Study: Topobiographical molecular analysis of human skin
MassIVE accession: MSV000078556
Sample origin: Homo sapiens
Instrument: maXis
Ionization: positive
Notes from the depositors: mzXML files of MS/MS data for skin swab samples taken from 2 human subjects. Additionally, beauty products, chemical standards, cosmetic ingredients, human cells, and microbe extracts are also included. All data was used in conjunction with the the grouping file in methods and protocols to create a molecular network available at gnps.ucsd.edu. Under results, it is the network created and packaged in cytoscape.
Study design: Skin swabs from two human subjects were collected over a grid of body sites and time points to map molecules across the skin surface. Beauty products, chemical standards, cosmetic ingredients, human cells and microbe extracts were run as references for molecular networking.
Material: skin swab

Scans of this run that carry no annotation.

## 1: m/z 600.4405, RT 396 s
{"mz": [117.090, 133.085, 177.113, 213.218, 221.137, 257.245, 301.269, 345.295, 365.133, 366.146, 415.254, 416.261, 517.367, 518.376, 583.441, 584.444, 585.442, 593.905], "intensity": [10, 30, 31, 11, 20, 10, 10, 12, 24, 10, 15, 10, 13, 13, 100, 43, 20, 11]}

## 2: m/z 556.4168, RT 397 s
{"mz": [133.084, 163.073, 177.112, 213.218, 219.120, 221.137, 257.247, 258.246, 283.174, 301.272, 302.274, 371.225, 458.783, 473.271, 539.414, 540.420, 541.420, 549.887], "intensity": [19, 11, 35, 9, 12, 14, 15, 9, 9, 18, 10, 22, 9, 9, 100, 37, 17, 10]}

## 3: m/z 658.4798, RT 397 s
{"mz": [127.146, 131.024, 133.083, 199.115, 271.263, 315.281, 347.257, 365.131, 381.265, 455.349, 459.279, 543.382, 561.396, 562.398, 587.415, 641.480, 641.600, 642.484], "intensity": [11, 7, 21, 7, 6, 10, 7, 11, 6, 7, 16, 7, 100, 42, 7, 58, 7, 15]}

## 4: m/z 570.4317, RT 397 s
{"mz": [133.086, 177.110, 221.135, 265.161, 271.261, 309.189, 315.292, 316.292, 337.102, 353.206, 371.224, 372.226, 464.186, 513.766, 553.428, 554.432, 555.439, 568.285], "intensity": [15, 16, 9, 16, 6, 7, 6, 5, 5, 7, 33, 8, 6, 5, 100, 36, 17, 5]}

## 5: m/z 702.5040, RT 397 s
{"mz": [105.030, 133.085, 163.029, 163.073, 177.111, 221.133, 235.098, 272.265, 337.101, 343.152, 356.281, 365.134, 415.235, 605.421, 606.424, 685.505, 686.512, 687.511], "intensity": [20, 18, 14, 30, 18, 29, 17, 15, 21, 39, 18, 100, 15, 63, 29, 92, 52, 29]}

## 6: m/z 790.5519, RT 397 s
{"mz": [91.052, 133.083, 141.066, 183.216, 194.111, 221.137, 228.025, 353.226, 367.178, 467.336, 490.313, 503.310, 537.687, 555.133, 568.355, 638.914, 773.562, 774.565], "intensity": [30, 100, 25, 28, 22, 24, 23, 24, 25, 23, 30, 26, 23, 25, 24, 23, 74, 30]}

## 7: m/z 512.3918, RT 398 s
{"mz": [133.086, 169.191, 177.110, 213.222, 221.137, 233.074, 257.245, 301.275, 327.198, 328.201, 406.245, 407.336, 415.268, 451.361, 495.387, 496.390, 497.394, 505.861], "intensity": [28, 7, 22, 6, 13, 7, 18, 14, 27, 10, 7, 6, 6, 8, 100, 40, 9, 9]}

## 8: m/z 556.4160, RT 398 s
{"mz": [109.097, 133.085, 177.109, 183.098, 201.112, 221.140, 245.135, 257.248, 273.166, 301.273, 328.206, 371.227, 372.234, 495.389, 507.368, 539.415, 540.415, 554.444], "intensity": [15, 32, 40, 13, 17, 17, 17, 19, 26, 20, 16, 17, 21, 16, 15, 100, 29, 14]}

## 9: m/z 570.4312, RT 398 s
{"mz": [133.085, 177.107, 221.135, 229.137, 265.166, 271.264, 295.231, 315.286, 371.227, 372.229, 465.368, 509.395, 553.428, 554.432, 555.433, 566.764, 568.285, 568.791], "intensity": [9, 12, 6, 7, 11, 7, 5, 13, 25, 9, 6, 10, 100, 26, 15, 5, 7, 6]}

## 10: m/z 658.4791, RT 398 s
{"mz": [123.092, 133.085, 221.132, 265.164, 271.260, 309.185, 315.284, 355.969, 365.131, 371.233, 381.259, 459.277, 561.399, 562.398, 617.378, 641.477, 642.484, 643.490], "intensity": [8, 14, 10, 28, 12, 11, 13, 8, 31, 12, 23, 14, 30, 16, 8, 100, 55, 17]}

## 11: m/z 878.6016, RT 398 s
{"mz": [182.085, 183.811, 219.119, 245.067, 282.162, 301.053, 308.152, 315.295, 337.198, 354.201, 514.933, 533.307, 604.279, 629.815, 755.468, 861.614, 862.618, 875.556], "intensity": [40, 37, 39, 35, 37, 39, 39, 55, 35, 37, 39, 44, 40, 42, 39, 100, 45, 44]}

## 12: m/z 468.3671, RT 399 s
{"mz": [117.089, 133.084, 169.193, 177.111, 195.124, 199.123, 213.219, 221.137, 257.246, 258.249, 265.159, 283.173, 284.175, 301.273, 362.221, 451.361, 452.364, 453.366], "intensity": [3, 22, 4, 19, 3, 3, 4, 7, 19, 3, 4, 33, 6, 9, 6, 100, 25, 5]}

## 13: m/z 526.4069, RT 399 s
{"mz": [113.128, 131.070, 133.085, 134.089, 177.111, 183.215, 221.138, 271.263, 293.211, 309.191, 315.290, 327.199, 328.198, 507.379, 509.402, 510.408, 510.478, 511.412], "intensity": [8, 6, 13, 8, 23, 9, 11, 8, 6, 8, 16, 56, 7, 7, 100, 43, 7, 14]}

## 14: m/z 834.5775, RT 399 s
{"mz": [123.125, 161.111, 177.111, 196.124, 236.160, 245.060, 246.135, 365.132, 397.238, 399.256, 443.338, 737.503, 738.508, 817.589, 817.757, 818.585, 819.594, 831.423], "intensity": [20, 22, 43, 22, 22, 34, 21, 42, 24, 20, 34, 54, 25, 100, 28, 50, 25, 26]}

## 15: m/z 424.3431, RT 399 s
{"mz": [113.129, 133.084, 151.097, 177.110, 178.112, 195.119, 213.217, 221.136, 239.148, 240.149, 257.244, 301.273, 318.195, 363.310, 364.305, 407.335, 408.339, 409.341], "intensity": [3, 34, 5, 16, 3, 5, 8, 4, 27, 4, 5, 5, 6, 5, 3, 100, 22, 3]}

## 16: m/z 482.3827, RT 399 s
{"mz": [127.147, 133.083, 177.110, 183.206, 227.238, 239.148, 265.166, 271.262, 283.173, 284.169, 315.288, 384.233, 384.726, 421.347, 449.378, 465.377, 466.380, 467.384], "intensity": [5, 10, 18, 11, 5, 7, 5, 8, 58, 6, 10, 5, 5, 9, 5, 100, 34, 8]}

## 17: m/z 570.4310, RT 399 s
{"mz": [133.085, 177.110, 183.208, 221.136, 227.233, 243.151, 265.164, 271.257, 297.239, 315.287, 353.224, 371.224, 372.229, 465.378, 535.415, 553.430, 554.431, 555.439], "intensity": [18, 12, 7, 9, 8, 6, 8, 12, 8, 10, 6, 34, 6, 6, 6, 100, 44, 13]}

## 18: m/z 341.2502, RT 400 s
{"mz": [105.032, 135.116, 163.048, 163.073, 164.077, 177.129, 205.121, 206.123, 240.173, 243.075, 267.203, 272.169, 339.315], "intensity": [39, 4, 5, 100, 12, 4, 6, 4, 4, 4, 4, 4, 5]}

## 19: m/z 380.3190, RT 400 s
{"mz": [107.070, 133.085, 151.098, 169.194, 170.195, 177.111, 178.116, 195.121, 196.123, 213.220, 257.247, 301.274, 319.284, 323.185, 363.308, 364.311, 365.311, 378.333], "intensity": [3, 27, 7, 5, 2, 20, 4, 65, 9, 5, 6, 3, 4, 3, 100, 19, 7, 3]}

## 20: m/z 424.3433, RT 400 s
{"mz": [133.083, 135.095, 151.096, 169.192, 177.111, 195.123, 221.134, 239.148, 243.153, 257.246, 301.269, 307.681, 318.693, 407.335, 408.337, 409.335, 421.416, 422.362], "intensity": [40, 7, 8, 8, 14, 7, 9, 63, 6, 13, 7, 5, 6, 100, 32, 16, 6, 6]}

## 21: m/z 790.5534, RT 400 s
{"mz": [111.049, 133.086, 177.087, 177.108, 179.089, 221.138, 271.258, 297.246, 397.245, 401.213, 473.267, 577.301, 693.478, 694.480, 773.558, 774.568, 775.551, 779.175], "intensity": [11, 42, 22, 26, 14, 14, 15, 11, 19, 13, 15, 14, 51, 32, 100, 32, 14, 12]}

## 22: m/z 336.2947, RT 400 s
{"mz": [89.057, 117.088, 118.075, 133.085, 145.013, 149.058, 151.095, 152.098, 169.192, 170.202, 213.220, 239.225, 275.259, 314.128, 319.244, 319.283, 320.288, 321.286], "intensity": [5, 4, 5, 25, 5, 5, 100, 5, 10, 6, 8, 5, 8, 5, 5, 50, 8, 6]}

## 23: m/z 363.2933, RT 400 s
{"mz": [105.032, 106.038, 112.049, 116.997, 119.071, 129.054, 133.085, 149.021, 151.095, 163.073, 164.080, 195.121, 213.223, 216.970, 257.247, 321.108, 347.308, 361.323], "intensity": [43, 27, 17, 17, 22, 17, 57, 20, 19, 100, 43, 72, 16, 19, 25, 20, 18, 17]}

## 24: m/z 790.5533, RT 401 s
{"mz": [101.058, 105.032, 111.043, 129.052, 177.089, 201.110, 273.169, 377.195, 401.215, 473.273, 505.240, 577.298, 601.320, 673.383, 705.348, 773.560, 774.563, 777.404], "intensity": [9, 27, 23, 13, 100, 27, 57, 66, 35, 31, 6, 38, 39, 13, 8, 11, 7, 28]}

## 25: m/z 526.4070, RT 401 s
{"mz": [133.086, 173.152, 177.112, 178.115, 183.210, 221.139, 239.147, 265.162, 271.263, 283.173, 315.287, 316.287, 327.199, 328.201, 421.350, 509.403, 510.405, 511.409], "intensity": [16, 4, 20, 5, 6, 12, 7, 9, 6, 5, 12, 6, 46, 13, 5, 100, 25, 13]}

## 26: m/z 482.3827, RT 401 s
{"mz": [133.084, 177.110, 183.212, 195.122, 221.135, 243.153, 271.258, 272.266, 283.174, 284.175, 315.286, 392.740, 421.354, 422.658, 459.661, 465.377, 466.381, 467.380], "intensity": [9, 21, 5, 4, 3, 5, 10, 4, 70, 13, 6, 3, 4, 3, 3, 100, 29, 3]}

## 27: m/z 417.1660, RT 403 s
{"mz": [105.033, 121.062, 127.144, 134.075, 177.089, 257.066, 259.082, 275.079, 296.174, 318.200, 319.198, 343.083, 346.067, 361.091, 367.103, 385.098, 406.239, 415.276], "intensity": [79, 23, 36, 30, 84, 87, 43, 100, 25, 46, 24, 29, 24, 29, 26, 32, 25, 46]}

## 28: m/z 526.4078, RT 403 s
{"mz": [119.082, 133.084, 177.111, 183.206, 221.137, 222.138, 227.232, 265.159, 271.266, 283.170, 309.189, 315.284, 326.201, 327.200, 329.204, 451.302, 509.402, 510.405], "intensity": [8, 13, 24, 11, 12, 8, 7, 6, 6, 12, 7, 6, 6, 54, 7, 6, 100, 31]}

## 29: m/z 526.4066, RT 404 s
{"mz": [133.084, 177.110, 183.209, 184.209, 221.136, 223.151, 239.143, 265.162, 271.260, 309.183, 315.289, 327.199, 328.202, 465.376, 509.403, 510.405, 511.411, 523.217], "intensity": [18, 18, 8, 4, 8, 4, 5, 4, 4, 4, 6, 59, 14, 4, 100, 31, 8, 3]}

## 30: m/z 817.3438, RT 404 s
{"mz": [105.029, 111.043, 112.047, 128.060, 145.109, 177.088, 183.213, 201.110, 273.165, 274.171, 325.190, 423.192, 441.203, 473.268, 495.256, 599.287, 602.315, 813.440], "intensity": [48, 52, 28, 25, 32, 100, 27, 33, 39, 25, 32, 32, 42, 35, 46, 35, 32, 30]}

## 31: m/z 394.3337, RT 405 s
{"mz": [113.130, 133.084, 138.134, 145.104, 151.095, 177.084, 177.112, 195.121, 196.124, 211.150, 221.131, 233.194, 252.160, 295.074, 341.178, 349.907, 377.324, 378.328], "intensity": [6, 20, 4, 3, 5, 4, 4, 100, 9, 3, 3, 4, 3, 3, 4, 3, 68, 12]}

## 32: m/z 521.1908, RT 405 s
{"mz": [109.060, 135.125, 141.111, 143.099, 143.120, 153.083, 177.091, 177.110, 192.003, 193.142, 230.077, 303.202, 362.140, 379.249, 465.348, 469.711, 484.926, 519.355], "intensity": [66, 81, 75, 91, 94, 88, 97, 69, 78, 78, 75, 88, 78, 72, 78, 75, 69, 100]}

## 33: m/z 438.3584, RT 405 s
{"mz": [107.082, 127.149, 133.085, 151.095, 177.111, 183.208, 184.207, 195.122, 221.136, 231.218, 239.148, 240.155, 271.260, 291.041, 315.285, 319.198, 421.350, 422.355], "intensity": [3, 4, 25, 11, 12, 6, 3, 7, 7, 3, 100, 8, 3, 3, 3, 3, 73, 20]}

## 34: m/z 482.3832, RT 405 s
{"mz": [133.084, 134.088, 177.110, 183.209, 195.121, 221.136, 227.234, 239.145, 271.263, 283.174, 284.176, 285.175, 315.288, 316.291, 465.378, 466.380, 467.386], "intensity": [20, 3, 16, 4, 2, 4, 3, 5, 7, 73, 12, 2, 5, 4, 100, 27, 5]}

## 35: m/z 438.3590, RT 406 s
{"mz": [127.148, 133.084, 134.089, 151.093, 177.112, 195.124, 221.136, 227.236, 239.147, 239.234, 240.152, 241.152, 243.151, 271.259, 315.288, 421.351, 422.355, 423.361], "intensity": [4, 38, 3, 6, 12, 3, 7, 3, 100, 3, 12, 5, 3, 5, 4, 87, 22, 8]}

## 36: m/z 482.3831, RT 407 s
{"mz": [133.084, 177.111, 184.214, 195.119, 221.138, 239.146, 265.161, 271.262, 283.174, 284.177, 315.288, 465.376, 466.380, 467.384], "intensity": [16, 12, 2, 3, 4, 3, 3, 4, 53, 10, 4, 100, 24, 3]}

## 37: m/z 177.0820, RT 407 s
{"mz": [105.032, 106.036, 123.042, 124.048, 141.057, 158.004, 159.862], "intensity": [100, 17, 24, 5, 2, 2, 2]}

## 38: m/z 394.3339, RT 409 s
{"mz": [107.069, 113.134, 127.147, 128.150, 133.084, 151.092, 177.109, 183.207, 187.152, 195.122, 196.125, 271.262, 315.295, 350.130, 377.324, 378.327, 379.335, 392.311], "intensity": [6, 4, 4, 3, 16, 7, 10, 5, 2, 100, 14, 4, 3, 2, 89, 29, 3, 4]}

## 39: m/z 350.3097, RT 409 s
{"mz": [95.085, 99.113, 107.070, 111.080, 133.085, 149.128, 151.096, 152.097, 169.110, 201.103, 227.125, 241.157, 309.210, 311.257, 331.262, 332.189, 333.298, 334.301], "intensity": [5, 4, 4, 5, 16, 4, 100, 6, 5, 4, 4, 5, 4, 4, 4, 4, 38, 5]}

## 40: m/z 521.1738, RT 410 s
{"mz": [105.032, 123.046, 143.106, 161.121, 173.153, 176.825, 177.088, 178.090, 191.144, 302.299, 354.058, 355.024, 385.180, 418.719, 451.800, 476.166, 478.168, 488.316], "intensity": [78, 78, 48, 50, 44, 54, 70, 100, 46, 44, 46, 52, 46, 46, 46, 56, 52, 48]}

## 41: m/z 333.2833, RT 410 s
{"mz": [105.032, 106.034, 120.957, 133.081, 141.167, 147.115, 149.058, 150.063, 151.061, 151.095, 152.097, 204.887, 205.123, 211.135, 216.127, 225.222, 263.079, 315.225], "intensity": [22, 8, 4, 5, 5, 5, 100, 27, 4, 25, 5, 5, 6, 5, 5, 5, 5, 6]}

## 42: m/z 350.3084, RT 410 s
{"mz": [105.073, 113.129, 121.073, 127.146, 133.083, 141.158, 151.095, 152.094, 173.093, 174.130, 184.210, 224.234, 276.159, 279.234, 331.309, 333.297, 334.305, 335.311], "intensity": [7, 13, 9, 9, 32, 6, 100, 16, 8, 8, 9, 6, 6, 7, 7, 37, 7, 7]}

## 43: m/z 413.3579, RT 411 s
{"mz": [109.100, 111.114, 133.099, 135.115, 145.097, 159.114, 171.119, 177.090, 191.145, 205.157, 213.161, 219.174, 255.210, 262.258, 273.219, 395.365, 396.367, 411.358], "intensity": [14, 17, 18, 18, 21, 35, 16, 48, 14, 14, 18, 14, 16, 17, 15, 100, 37, 22]}

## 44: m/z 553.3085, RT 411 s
{"mz": [107.018, 114.053, 125.128, 133.082, 177.109, 178.104, 184.213, 195.126, 206.198, 221.135, 224.058, 228.238, 274.174, 308.149, 337.107, 371.226, 393.245, 393.722], "intensity": [14, 16, 14, 48, 20, 16, 14, 15, 14, 31, 14, 17, 15, 16, 14, 100, 14, 16]}

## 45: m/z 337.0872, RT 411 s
{"mz": [105.065, 118.919, 123.118, 137.128, 151.040, 151.092, 181.192, 201.151, 208.133, 218.860, 224.136, 225.221, 226.219, 233.142, 233.221, 299.248, 300.863, 314.142], "intensity": [55, 47, 50, 52, 47, 57, 47, 83, 52, 52, 50, 57, 55, 68, 50, 100, 52, 50]}

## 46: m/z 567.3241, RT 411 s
{"mz": [133.085, 177.110, 183.210, 185.126, 221.137, 261.106, 265.165, 271.262, 283.178, 315.290, 327.197, 353.209, 371.225, 372.230, 465.378, 509.396, 553.429, 554.434], "intensity": [16, 8, 6, 4, 4, 5, 7, 5, 6, 10, 5, 5, 35, 5, 5, 5, 100, 14]}

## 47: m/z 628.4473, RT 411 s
{"mz": [127.067, 134.103, 135.117, 149.058, 214.046, 316.168, 337.107, 365.125, 395.364, 413.376, 414.382, 415.381, 429.370, 432.390, 445.367, 506.200, 587.371, 613.398], "intensity": [7, 9, 14, 7, 7, 7, 7, 9, 13, 100, 16, 7, 11, 15, 7, 9, 8, 8]}

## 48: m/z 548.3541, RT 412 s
{"mz": [111.042, 129.055, 201.112, 223.209, 241.212, 273.168, 274.172, 313.236, 314.242, 331.249, 401.215, 402.224, 403.223, 513.339, 514.346, 531.346, 532.356, 545.352], "intensity": [15, 26, 59, 11, 12, 100, 19, 93, 21, 15, 67, 19, 12, 29, 22, 26, 18, 11]}

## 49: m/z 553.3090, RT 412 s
{"mz": [105.032, 111.039, 111.056, 117.096, 133.084, 134.089, 149.056, 177.114, 183.210, 265.167, 273.168, 315.192, 315.287, 337.110, 371.226, 509.399, 550.360, 551.346], "intensity": [19, 25, 17, 17, 100, 19, 18, 41, 29, 22, 25, 18, 49, 17, 56, 26, 21, 31]}

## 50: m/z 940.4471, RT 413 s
{"mz": [105.032, 111.043, 123.040, 129.054, 177.089, 178.090, 183.099, 201.111, 255.158, 377.194, 383.203, 401.214, 577.304, 599.283, 729.368, 745.339, 777.402, 923.462], "intensity": [31, 73, 21, 18, 100, 35, 28, 90, 35, 41, 19, 49, 22, 19, 25, 18, 39, 18]}

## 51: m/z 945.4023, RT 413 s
{"mz": [105.033, 111.041, 129.052, 177.089, 201.109, 306.103, 353.161, 369.154, 377.189, 551.242, 569.263, 578.314, 600.270, 623.303, 745.348, 823.420, 941.497, 942.489], "intensity": [54, 37, 36, 100, 85, 27, 30, 42, 28, 28, 42, 28, 28, 66, 72, 34, 52, 31]}

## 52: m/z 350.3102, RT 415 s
{"mz": [91.052, 93.067, 104.018, 105.069, 107.065, 119.084, 123.149, 133.084, 146.988, 147.118, 151.095, 152.098, 153.105, 173.101, 183.207, 292.011, 333.301, 334.303], "intensity": [3, 3, 4, 4, 3, 10, 5, 15, 4, 4, 100, 11, 8, 4, 6, 4, 29, 7]}

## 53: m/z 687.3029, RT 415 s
{"mz": [99.044, 125.092, 127.114, 143.104, 144.107, 177.113, 213.035, 255.231, 315.293, 333.291, 337.106, 355.279, 356.284, 503.305, 545.244, 651.437, 669.487, 685.516], "intensity": [27, 29, 33, 46, 33, 40, 29, 100, 62, 38, 37, 58, 81, 40, 39, 40, 38, 42]}

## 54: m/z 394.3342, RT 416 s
{"mz": [107.068, 127.146, 133.085, 134.088, 151.093, 152.098, 177.110, 183.209, 195.121, 196.125, 197.124, 271.260, 377.324, 378.328, 379.331], "intensity": [2, 2, 18, 5, 8, 3, 13, 5, 100, 18, 2, 3, 92, 27, 4]}

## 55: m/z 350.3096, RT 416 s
{"mz": [107.069, 113.129, 127.147, 133.084, 134.086, 137.136, 151.095, 152.098, 153.100, 183.210, 214.130, 227.201, 233.102, 266.139, 333.297, 334.298, 335.298, 341.696], "intensity": [7, 3, 6, 16, 4, 4, 100, 9, 3, 7, 3, 3, 3, 3, 27, 8, 5, 3]}

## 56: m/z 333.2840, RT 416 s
{"mz": [105.031, 106.036, 109.072, 123.118, 133.083, 139.106, 139.141, 143.104, 149.058, 150.061, 151.094, 152.098, 182.990, 266.957, 276.143, 315.023, 331.217, 333.281], "intensity": [17, 16, 8, 7, 14, 7, 8, 7, 100, 30, 65, 18, 8, 7, 10, 9, 9, 7]}

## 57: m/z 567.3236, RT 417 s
{"mz": [133.084, 149.056, 177.112, 221.136, 235.153, 249.154, 251.119, 256.196, 283.169, 311.863, 315.186, 327.199, 327.225, 327.250, 371.226, 509.406, 553.430, 554.439], "intensity": [18, 9, 20, 12, 10, 12, 13, 10, 19, 10, 14, 16, 12, 10, 73, 15, 100, 12]}

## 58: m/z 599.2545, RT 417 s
{"mz": [133.084, 157.086, 159.081, 161.111, 237.154, 255.228, 256.235, 261.109, 263.189, 301.142, 302.143, 365.138, 367.139, 371.213, 383.323, 415.255, 433.257, 469.370], "intensity": [43, 54, 48, 43, 52, 56, 65, 43, 56, 46, 50, 100, 48, 57, 72, 72, 44, 50]}

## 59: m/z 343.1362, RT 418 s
{"mz": [104.992, 105.032, 106.033, 107.964, 113.131, 114.089, 121.067, 135.113, 149.131, 151.146, 163.073, 164.078, 243.085, 273.257, 301.132, 324.361, 325.271, 325.358], "intensity": [8, 44, 5, 6, 7, 5, 5, 6, 5, 5, 100, 21, 5, 6, 5, 9, 7, 7]}

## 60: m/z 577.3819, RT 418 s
{"mz": [157.104, 261.107, 267.165, 285.170, 286.181, 303.183, 304.180, 338.122, 365.141, 366.136, 367.134, 397.345, 398.351, 399.346, 415.352, 495.375, 496.366, 575.411], "intensity": [5, 10, 10, 10, 6, 9, 5, 5, 15, 7, 8, 100, 24, 6, 16, 12, 6, 55]}
